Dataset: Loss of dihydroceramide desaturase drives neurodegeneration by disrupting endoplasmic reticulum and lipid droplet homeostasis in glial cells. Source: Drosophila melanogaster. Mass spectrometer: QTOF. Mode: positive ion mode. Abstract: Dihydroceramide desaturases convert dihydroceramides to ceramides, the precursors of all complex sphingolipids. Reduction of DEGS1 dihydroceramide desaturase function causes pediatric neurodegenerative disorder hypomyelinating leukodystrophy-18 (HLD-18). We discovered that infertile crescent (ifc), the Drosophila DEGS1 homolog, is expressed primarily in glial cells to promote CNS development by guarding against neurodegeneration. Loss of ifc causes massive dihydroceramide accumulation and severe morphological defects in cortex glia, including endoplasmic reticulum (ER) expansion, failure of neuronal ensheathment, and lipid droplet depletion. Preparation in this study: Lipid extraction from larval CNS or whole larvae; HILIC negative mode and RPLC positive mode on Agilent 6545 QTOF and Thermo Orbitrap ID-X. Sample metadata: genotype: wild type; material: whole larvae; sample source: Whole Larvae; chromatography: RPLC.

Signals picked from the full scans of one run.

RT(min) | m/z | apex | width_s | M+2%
22.40 | 740.677 | 5.6e4 | 5 | 13
22.40 | 824.770 | 1.8e4 | 5 | 17
22.40 | 810.754 | 1.2e4 | 5 | 16
22.41 | 787.621 | 1.8e4 | 6 | 20
22.42 | 766.693 | 1.3e5 | 5 | 14
22.42 | 771.648 | 6.2e4 | 5 | 12
22.42 | 850.786 | 3.8e4 | 5 | 16
22.42 | 836.770 | 2.3e4 | 5 | 18
22.45 | 792.708 | 1.1e5 | 5 | 17
22.45 | 797.663 | 5.1e4 | 6 | 14
22.45 | 876.801 | 2.8e4 | 6 | 19
22.45 | 862.786 | 1.7e4 | 6 | 22
22.45 | 813.637 | 1.6e4 | 7 | 21
22.49 | 818.723 | 3.8e4 | 6 | 23
22.50 | 823.679 | 2.2e4 | 6 | 19
22.84 | 773.663 | 1.2e4 | 5 | 15
22.84 | 768.708 | 3.4e4 | 5 | 13
22.85 | 878.817 | 5.1e4 | 5 | 18
22.85 | 815.652 | 1.5e4 | 5 | 23
22.85 | 852.800 | 1.2e4 | 6 | 21
22.86 | 794.724 | 2.0e5 | 5 | 14
22.86 | 799.679 | 6.3e4 | 5 | 14
22.86 | 864.801 | 3.4e4 | 5 | 19
22.88 | 820.740 | 1.7e5 | 5 | 18
22.88 | 825.695 | 5.3e4 | 6 | 15
22.88 | 890.817 | 2.5e4 | 5 | 19
22.89 | 904.833 | 4.1e4 | 5 | 20
22.89 | 841.668 | 1.4e4 | 6 | 23
22.91 | 846.755 | 4.0e4 | 5 | 28
22.93 | 851.710 | 1.6e4 | 6 | 19
22.99 | 872.770 | 1.5e4 | 6 | 26
23.22 | 878.816 | 1.2e4 | 5 | -
23.23 | 822.756 | 2.4e5 | 4 | 15
23.23 | 906.849 | 6.0e4 | 5 | 18
23.23 | 892.833 | 3.5e4 | 5 | 19
23.23 | 796.738 | 2.0e4 | 6 | 16
23.23 | 827.710 | 5.8e4 | 5 | 16
23.23 | 843.683 | 1.2e4 | 6 | 25
23.24 | 848.771 | 1.6e5 | 5 | 19
23.25 | 853.725 | 3.9e4 | 5 | 17
23.25 | 932.864 | 3.4e4 | 6 | 22
23.25 | 918.848 | 2.2e4 | 5 | -
23.28 | 874.785 | 2.6e4 | 6 | -
23.42 | 121.051 | 4.6e4 | 3 | -
23.55 | 850.786 | 1.2e5 | 5 | 17
23.55 | 934.879 | 3.3e4 | 5 | 22
23.55 | 824.770 | 2.5e4 | 6 | 16
23.55 | 855.741 | 2.3e4 | 5 | 18
23.55 | 920.864 | 2.1e4 | 5 | -
23.56 | 876.802 | 5.7e4 | 5 | 22
23.56 | 881.756 | 1.1e4 | 5 | 25
23.57 | 960.894 | 1.3e4 | 6 | 27
23.57 | 902.817 | 2.3e4 | 6 | 30
23.82 | 852.801 | 1.8e4 | 5 | 19
23.83 | 878.817 | 2.4e4 | 5 | 25
23.84 | 904.832 | 1.3e4 | 6 | 30
24.08 | 880.832 | 1.5e4 | 6 | 21
24.30 | 908.864 | 1.6e4 | 6 | 21
